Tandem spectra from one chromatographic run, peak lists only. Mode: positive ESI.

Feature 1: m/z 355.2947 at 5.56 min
mass/charge    abundance (%)
93.076         7
95.086         9
101.086        8
105.069        7
109.099        12
119.083        9
121.098        6
123.115        12
134.973        7
135.113        11
137.132        11
139.106        6
142.017        7
151.109        9
151.145        10
161.129        7
163.149        21
165.164        17
175.147        11
177.160        7
189.162        7
194.158        7
207.171        9
217.191        7
221.230        6
245.227        35
246.229        8
251.117        7
263.236        100
264.238        28
278.146        13
278.187        6
281.247        11
320.950        7
337.272        39
338.276        13

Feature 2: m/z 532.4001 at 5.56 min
mass/charge    abundance (%)
93.072         22
95.085         26
112.051        21
147.027        22
149.136        26
167.112        25
171.100        21
173.011        25
191.922        30
197.123        25
198.973        21
219.063        25
221.138        22
233.185        35
235.134        20
245.224        59
263.238        71
275.039        21
277.215        20
278.147        26
319.196        20
321.246        29
337.264        34
355.284        44
359.195        23
403.237        56
459.335        26
465.270        22
515.356        100
516.367        30
529.247        20
529.314        25
530.250        28
530.306        22
530.359        27
530.810        21

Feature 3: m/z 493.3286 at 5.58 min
mass/charge    abundance (%)
121.098        32
126.055        41
134.962        36
142.060        33
143.089        38
162.077        35
176.209        44
188.098        41
199.096        34
215.093        33
218.077        33
219.207        73
232.084        35
233.125        39
237.218        40
239.076        36
243.120        100
255.221        33
259.111        32
264.725        33
288.153        35
293.144        40
306.973        33
318.133        48
337.203        36
338.830        32
345.342        41
365.137        36
376.928        35
381.186        83
395.295        36
410.272        36
432.829        36
435.234        36
476.320        39
491.293        39

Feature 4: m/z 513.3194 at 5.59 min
mass/charge    abundance (%)
109.059        7
123.114        8
133.099        17
137.136        13
141.127        7
143.084        8
144.093        7
149.096        7
149.129        7
151.146        7
155.071        7
163.148        7
168.094        7
175.147        10
177.113        12
189.162        7
191.106        8
245.227        26
255.147        7
259.205        12
263.235        100
277.217        16
283.191        7
315.184        8
337.271        34
355.279        25
366.271        7
379.285        9
383.100        7
403.233        16
404.233        10
407.276        8
439.324        9
449.299        8
497.512        8
499.332        8

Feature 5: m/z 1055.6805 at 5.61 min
mass/charge    abundance (%)
441.438        2
441.755        2
539.318        100
540.323        46
541.325        10
542.329        3

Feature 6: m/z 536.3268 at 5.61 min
mass/charge    abundance (%)
111.024        24
111.047        23
123.125        25
131.001        25
147.030        23
156.040        50
165.124        31
167.143        24
186.097        27
225.113        23
228.094        28
244.115        23
245.226        40
246.229        33
253.010        22
259.077        29
263.235        74
264.239        54
278.145        73
279.145        41
281.230        26
293.049        30
305.111        24
311.057        35
317.002        22
337.272        39
338.274        47
355.283        100
356.291        33
377.260        24
378.270        32
381.241        24
425.219        22
473.567        24
482.552        22
533.391        40

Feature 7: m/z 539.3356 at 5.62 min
mass/charge    abundance (%)
185.044        3
278.142        3
377.257        3
455.289        3
498.494        5
510.003        3
536.314        11
536.808        8
537.340        100

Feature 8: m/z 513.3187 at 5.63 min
mass/charge    abundance (%)
95.086         20
121.065        22
133.099        21
135.114        40
144.076        19
147.112        21
149.095        22
161.144        20
177.164        48
178.911        19
179.143        21
189.164        24
217.021        20
245.227        47
254.144        22
255.138        24
263.235        100
264.241        20
278.144        21
290.116        20
298.944        20
319.231        21
333.253        24
337.269        68
340.286        18
355.280        18
403.233        58
411.244        21
447.214        20
453.032        23
461.309        26
465.254        19
499.325        20
500.348        24
511.266        29
511.796        33

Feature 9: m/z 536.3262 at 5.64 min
mass/charge    abundance (%)
133.102        52
139.080        39
156.041        53
179.068        52
204.025        54
224.895        46
229.822        43
245.173        40
256.909        45
263.239        100
264.229        63
270.697        40
287.157        55
293.304        45
313.264        53
319.199        39
325.200        47
337.195        44
337.283        40
339.278        58
342.239        67
355.277        76
356.278        48
399.170        54
401.220        40
436.651        69
443.413        53
456.976        43
457.393        42
493.017        51
516.878        42
521.299        58
527.236        46
528.484        57
532.936        43
534.293        37

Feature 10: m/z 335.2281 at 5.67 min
mass/charge    abundance (%)
89.114         5
131.001        5
133.063        5
135.077        17
136.078        8
165.095        5
189.123        5
197.976        5
205.120        5
206.090        7
206.126        100
206.984        6
207.100        48
207.132        9
208.100        11
221.118        7
223.129        5
224.132        5
233.001        5
238.116        6
239.116        6
247.136        7
257.975        5
261.146        5
275.201        5
277.222        14
278.149        6
289.076        6
289.213        6
301.206        5
306.127        5
307.978        5
308.296        5
309.146        6
317.216        5
333.232        8

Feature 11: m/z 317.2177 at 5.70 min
mass/charge    abundance (%)
147.044        15
151.070        12
151.114        14
156.034        18
157.042        15
162.975        23
168.931        16
174.070        12
180.980        15
181.119        17
187.114        12
192.871        15
197.078        17
197.126        21
198.102        12
204.003        16
221.094        16
240.985        32
242.284        26
257.148        14
260.096        14
269.157        13
278.143        45
278.177        18
282.161        13
285.907        16
287.687        15
295.226        13
300.981        13
301.181        14
301.216        18
302.208        12
315.191        47
315.223        100

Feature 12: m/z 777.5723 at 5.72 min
mass/charge    abundance (%)
135.056        44
149.025        34
222.232        35
226.956        60
245.155        32
253.070        34
289.279        32
295.137        41
311.259        32
313.277        34
319.231        35
327.116        39
388.252        32
413.232        34
420.203        34
421.248        43
455.721        36
483.326        33
490.259        34
496.292        51
497.304        100
513.323        44
521.304        88
536.484        32
570.328        34
605.120        36
617.435        37
629.830        37
633.321        37
643.271        33
643.861        37
664.801        42
707.297        35
716.062        33
754.984        40
761.478        31

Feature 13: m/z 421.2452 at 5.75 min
mass/charge    abundance (%)
116.992        65
131.092        59
146.984        63
158.101        56
170.006        51
187.078        59
203.040        56
221.055        100
228.990        60
233.065        64
235.132        74
250.165        53
272.142        92
279.090        54
299.126        56
309.193        53
317.181        54
321.150        91
323.222        51
334.154        54
335.042        54
335.221        56
336.118        63
341.227        63
345.105        83
351.180        50
355.230        54
377.206        63
385.226        60
392.825        62
394.231        65
401.674        81
403.307        58
405.180        78
418.373        53
419.245        72

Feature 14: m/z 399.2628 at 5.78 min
mass/charge    abundance (%)
95.082         7
98.980         8
141.146        7
143.008        8
154.022        9
163.108        7
178.094        9
199.072        71
200.078        8
227.085        10
239.233        8
243.092        9
255.138        9
265.999        7
266.145        9
274.145        8
277.106        9
285.103        10
296.198        7
297.198        7
299.160        100
299.199        8
300.166        13
319.191        7
321.211        7
323.218        21
323.311        7
324.210        12
334.178        9
337.275        7
346.982        8
352.240        8
355.140        7
359.014        8
382.310        7
397.351        8

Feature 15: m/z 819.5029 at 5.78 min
mass/charge    abundance (%)
141.092        3
146.980        3
181.122        3
209.237        2
216.042        2
221.054        4
243.093        2
247.065        2
276.040        2
313.271        2
321.145        16
322.143        4
324.146        2
327.288        2
337.085        2
341.318        2
343.237        2
371.170        2
416.271        2
417.116        3
420.219        2
421.230        100
422.234        25
423.242        4
450.088        3
508.281        2
509.327        2
521.203        2
527.071        2
527.320        6
528.332        5
539.322        3
602.249        2
680.510        3
816.520        2
817.527        2

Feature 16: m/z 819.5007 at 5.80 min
mass/charge    abundance (%)
95.083         2
146.980        6
159.084        3
174.023        3
203.037        3
219.119        3
237.230        2
239.236        2
277.179        3
295.222        2
313.274        2
321.143        11
335.800        2
339.279        2
340.288        2
351.180        3
353.204        2
368.228        2
371.239        3
387.174        3
421.231        100
422.233        13
423.237        5
429.238        2
444.373        3
505.046        3
508.267        2
513.381        3
516.841        3
527.320        13
560.334        3
577.498        4
578.292        2
609.263        2
743.360        3
805.440        3

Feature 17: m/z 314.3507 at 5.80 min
mass/charge    abundance (%)
98.973         63
109.101        63
135.077        74
137.092        74
140.143        63
145.100        79
149.058        67
161.131        82
163.133        82
166.955        61
173.113        70
189.128        63
215.084        63
221.091        65
249.143        72
272.150        51
276.232        100
299.257        72
312.190        75
312.342        74

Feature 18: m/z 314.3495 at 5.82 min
mass/charge    abundance (%)
109.062        77
121.104        61
135.112        62
141.094        97
157.122        69
162.103        77
173.117        69
182.810        64
187.092        57
189.092        92
189.161        66
210.015        64
211.058        75
217.050        66
225.196        66
241.040        92
249.910        70
251.095        70
255.173        64
270.313        69
272.149        80
274.185        100
276.940        59
300.115        69
303.212        87
312.187        62
312.215        62
312.328        84

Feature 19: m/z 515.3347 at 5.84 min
mass/charge    abundance (%)
124.126        18
156.039        15
203.054        13
204.930        10
211.069        12
221.959        16
245.226        13
259.080        12
262.118        11
264.252        15
265.246        15
272.070        12
333.173        11
336.118        14
340.289        20
341.303        11
354.945        13
356.319        11
382.914        10
397.085        12
398.240        12
402.245        12
415.200        14
423.154        11
431.297        12
431.782        12
433.309        12
440.130        12
492.275        12
503.250        12
510.540        11
512.088        11
512.314        15
512.817        13
513.302        100
513.476        13

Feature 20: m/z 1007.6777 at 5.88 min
mass/charge    abundance (%)
263.234        3
285.111        3
331.283        4
339.280        5
345.013        3
353.283        3
355.148        3
355.280        3
361.231        3
365.149        3
367.213        3
369.206        3
393.457        4
395.232        3
409.265        3
441.923        3
459.780        3
461.266        3
486.236        3
491.163        3
512.832        4
513.308        7
514.230        3
514.302        4
515.232        3
515.319        100
516.324        33
517.328        13
535.365        3
579.275        3
749.418        3
861.428        3
869.988        3
947.518        3
949.694        3

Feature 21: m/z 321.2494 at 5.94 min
mass/charge    abundance (%)
119.080        31
135.128        30
162.976        26
162.998        26
167.117        27
174.848        29
178.999        29
180.988        32
208.110        33
214.920        32
228.094        34
229.985        36
233.165        46
234.190        30
239.159        33
241.928        33
243.287        39
244.899        33
244.983        35
260.009        33
265.143        41
266.151        27
267.930        26
280.142        41
280.738        47
286.251        30
293.075        36
301.207        26
303.229        53
319.163        27
319.219        100
319.275        31

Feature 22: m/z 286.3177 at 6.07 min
mass/charge    abundance (%)
92.006         2
97.027         2
109.018        2
112.991        2
117.020        2
123.021        3
128.986        3
131.001        13
138.024        3
140.984        5
141.160        2
147.033        8
149.009        3
156.036        18
167.035        2
190.790        2
191.017        3
192.024        2
203.021        5
207.078        2
217.038        3
220.928        2
245.030        3
257.138        4
265.133        2
266.144        100
266.227        2
266.281        2
266.855        3
267.145        8
268.139        3
269.127        2
271.887        2
275.151        30
276.141        3
284.321        2

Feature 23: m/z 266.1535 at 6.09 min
mass/charge    abundance (%)
95.084         25
97.099         24
110.977        30
112.992        27
117.022        27
131.003        91
138.021        25
139.005        27
147.029        100
147.112        25
153.134        32
156.035        54
157.065        23
165.045        26
171.001        22
191.022        23
194.062        22
197.059        24
217.040        22
223.105        22
230.136        21
232.263        23
233.092        26
235.056        25
239.233        45
240.194        24
245.136        29
257.137        24
258.151        21
259.156        27

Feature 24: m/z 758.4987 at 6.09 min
mass/charge    abundance (%)
266.144        12
277.149        2
331.285        2
431.283        10
431.783        7
432.277        2
432.789        2
512.309        100
512.812        63
513.313        17
513.816        8
514.312        2
575.505        3

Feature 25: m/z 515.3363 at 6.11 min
mass/charge    abundance (%)
147.028        5
431.284        7
512.310        100
512.813        86
513.312        33
513.810        13

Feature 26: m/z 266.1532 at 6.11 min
mass/charge    abundance (%)
97.111         27
98.975         23
109.022        35
120.008        26
123.121        34
131.001        95
132.005        54
138.024        30
139.110        30
140.983        28
147.027        85
148.035        30
149.098        25
154.138        27
156.036        100
163.118        31
170.993        30
177.005        27
179.001        53
185.099        24
185.132        23
188.103        28
191.016        48
201.006        24
203.012        28
211.046        23
225.074        27
244.149        43
245.011        24
246.231        25
251.202        23
257.139        36
259.163        27
263.041        29
264.242        30

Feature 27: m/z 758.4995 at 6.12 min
mass/charge    abundance (%)
266.144        14
275.039        3
275.148        3
313.273        5
339.284        2
384.187        3
431.285        11
431.785        5
503.304        2
512.310        100
512.811        49
513.103        2
513.311        25
513.812        7
514.311        3
514.807        4
531.278        3
575.502        3

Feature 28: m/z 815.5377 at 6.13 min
mass/charge    abundance (%)
176.986        31
195.008        35
237.025        25
261.134        29
299.227        27
316.127        24
391.214        24
415.251        25
424.248        25
439.091        25
458.253        22
508.286        24
512.305        22
513.328        31
515.316        100
516.318        55
517.286        40
526.277        27
548.746        30
551.285        27
562.726        27
599.275        23
601.430        23
611.309        22
636.479        26
702.174        24
729.455        22
733.966        25
768.205        26
784.981        27
810.482        26
812.434        19
812.480        18
813.465        25
813.532        18

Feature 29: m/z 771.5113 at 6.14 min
mass/charge    abundance (%)
143.020        73
155.066        61
190.060        70
228.058        67
233.161        54
262.241        59
275.109        60
278.217        50
280.266        56
314.273        50
337.271        43
345.194        66
345.793        50
375.215        53
452.275        59
507.295        51
512.315        100
521.185        51
524.330        84
531.655        90
563.255        57
657.247        64
685.389        56
719.369        67
742.287        61
752.603        46
767.466        63
768.470        56
769.277        61

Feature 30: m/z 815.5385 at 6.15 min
mass/charge    abundance (%)
139.108        27
143.089        26
159.076        20
195.000        25
245.105        21
265.133        30
301.175        23
321.125        20
334.260        21
335.134        20
337.316        23
347.216        20
358.110        29
371.282        25
373.167        28
381.195        27
382.964        23
396.760        23
430.922        20
437.279        23
491.256        22
512.305        26
512.800        27
513.323        20
515.317        100
516.319        32
531.274        32
535.213        23
539.298        21
542.039        23
617.445        20
657.252        29
683.052        22
744.425        20
769.104        23
813.431        29

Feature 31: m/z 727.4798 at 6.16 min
mass/charge    abundance (%)
97.103         90
145.101        62
151.045        87
217.126        69
229.020        100
230.106        59
247.150        57
251.105        59
257.151        61
279.151        66
313.280        82
320.135        98
331.283        62
334.143        77
350.215        66
356.203        67
359.195        61
373.155        79
392.258        74
415.971        62
423.899        64
447.189        75
463.251        59
512.809        62
538.671        90
631.394        61
641.353        41
651.225        66
658.268        80
665.266        64
669.951        71
683.858        66
709.411        71
716.809        66
724.454        57
725.408        75

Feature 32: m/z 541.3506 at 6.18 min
mass/charge    abundance (%)
163.143        20
165.091        16
180.945        15
186.937        15
191.137        19
198.983        15
203.054        17
229.114        21
233.144        21
265.140        22
293.212        14
304.892        15
322.200        18
347.182        16
361.220        18
371.236        18
372.095        16
375.188        18
379.285        15
437.216        28
442.484        18
448.806        19
452.224        16
486.082        16
489.488        16
499.009        16
499.263        15
507.495        22
519.483        14
522.331        16
532.302        16
538.339        32
539.320        100

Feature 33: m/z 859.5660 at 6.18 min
mass/charge    abundance (%)
147.051        63
147.119        60
187.097        68
198.969        63
220.122        66
257.126        65
264.974        58
312.198        68
335.130        77
339.124        58
372.154        58
406.295        58
462.947        56
472.731        81
506.806        58
513.274        63
515.303        87
516.331        77
537.287        65
541.326        45
578.249        76
592.352        60
603.256        48
625.388        63
637.198        85
677.358        69
749.173        63
778.520        56
790.706        66
819.014        63
855.567        65
855.608        74
855.934        56
856.496        63
856.586        100
857.470        50

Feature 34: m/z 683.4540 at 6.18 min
mass/charge    abundance (%)
127.011        65
172.101        73
181.049        63
226.189        86
243.124        58
244.127        61
266.148        71
284.973        56
301.140        69
303.244        63
330.154        63
331.171        61
335.119        100
342.150        69
343.211        73
357.952        58
369.241        68
371.228        71
374.152        69
386.172        84
387.194        65
404.180        65
438.257        63
440.919        100
453.223        63
501.217        68
515.309        73
530.770        61
536.245        65
557.258        73
574.280        71
583.396        65
616.511        84
632.090        63
649.388        86
680.479        68

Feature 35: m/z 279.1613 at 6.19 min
mass/charge    abundance (%)
95.084         8
108.047        8
109.099        8
117.059        10
118.025        8
122.103        7
133.099        7
139.115        9
147.031        7
149.024        100
149.139        7
150.026        9
157.040        10
164.151        8
165.165        8
167.030        7
177.116        8
180.985        8
190.928        8
191.184        10
205.081        26
211.041        8
222.030        9
223.090        8
228.019        7
236.906        8
237.120        8
243.208        7
251.133        9
263.242        20
264.238        7
267.162        8
277.050        8
277.096        7
277.135        11
277.235        7

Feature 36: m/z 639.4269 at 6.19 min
mass/charge    abundance (%)
139.101        79
200.099        75
214.950        98
234.145        89
241.139        75
265.253        67
271.129        84
298.153        62
298.948        67
311.260        64
333.155        75
333.180        61
335.126        61
336.125        61
338.215        62
361.208        69
371.151        72
384.223        85
390.081        62
392.234        70
396.209        100
400.320        67
412.310        59
475.318        64
481.158        85
484.193        80
501.270        61
515.327        92
518.073        84
550.533        92
563.090        66
570.120        61
580.396        66
582.253        61
620.411        62
630.884        62

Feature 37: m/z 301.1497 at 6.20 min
mass/charge    abundance (%)
63.898         15
98.975         17
113.027        15
131.001        15
156.038        22
169.096        18
172.028        25
172.987        14
177.055        20
182.058        14
191.074        17
207.047        16
215.964        22
221.124        15
222.143        21
223.060        15
244.118        14
245.071        34
247.754        14
257.969        17
258.281        12
262.054        19
267.169        19
279.154        100
280.155        17
281.052        14
288.163        15
299.106        15
299.200        31

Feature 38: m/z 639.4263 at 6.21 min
mass/charge    abundance (%)
143.087        73
169.090        100
184.064        65
185.069        78
226.953        73
245.236        80
276.990        95
282.977        73
293.181        78
303.143        85
329.131        71
335.123        67
339.281        76
343.215        80
345.046        75
351.161        73
382.859        80
399.281        67
483.344        67
508.990        87
517.353        65
540.266        76
541.330        87
552.318        82
566.637        67
618.271        64
621.428        82
636.350        73
637.447        76

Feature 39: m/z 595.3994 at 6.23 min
mass/charge    abundance (%)
97.107         23
113.094        21
133.105        18
141.101        19
149.127        17
181.017        19
200.110        18
203.179        20
229.099        17
245.223        18
259.137        17
280.272        20
311.253        47
313.271        100
314.279        40
315.278        17
316.276        18
333.667        19
337.270        62
338.275        32
339.290        29
340.287        20
357.301        31
371.266        20
375.099        21
380.076        17
419.180        17
437.227        24
451.250        18
487.271        19
493.207        19
546.682        25
556.633        21
575.501        29
576.500        37
593.521        17

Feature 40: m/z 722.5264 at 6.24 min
mass/charge    abundance (%)
219.110        64
226.968        57
242.197        54
247.209        100
248.205        58
249.112        55
280.842        57
288.119        62
292.231        68
311.266        74
335.122        49
335.192        51
358.140        47
368.232        47
380.123        63
387.303        62
395.204        47
435.279        47
453.134        54
458.232        46
480.853        46
489.853        51
507.258        54
514.356        47
516.317        50
536.654        49
556.469        59
614.028        68
639.763        46
641.362        76
641.419        42
665.394        51
676.322        49
688.377        60
706.467        51
719.464        57

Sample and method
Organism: Cyanobacteria
Instrument: maXis
Preparation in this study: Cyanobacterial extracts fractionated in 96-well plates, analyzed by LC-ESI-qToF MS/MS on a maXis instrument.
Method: LC-ESI-qToF MS/MS, maXis
Title: Cyanobacteria
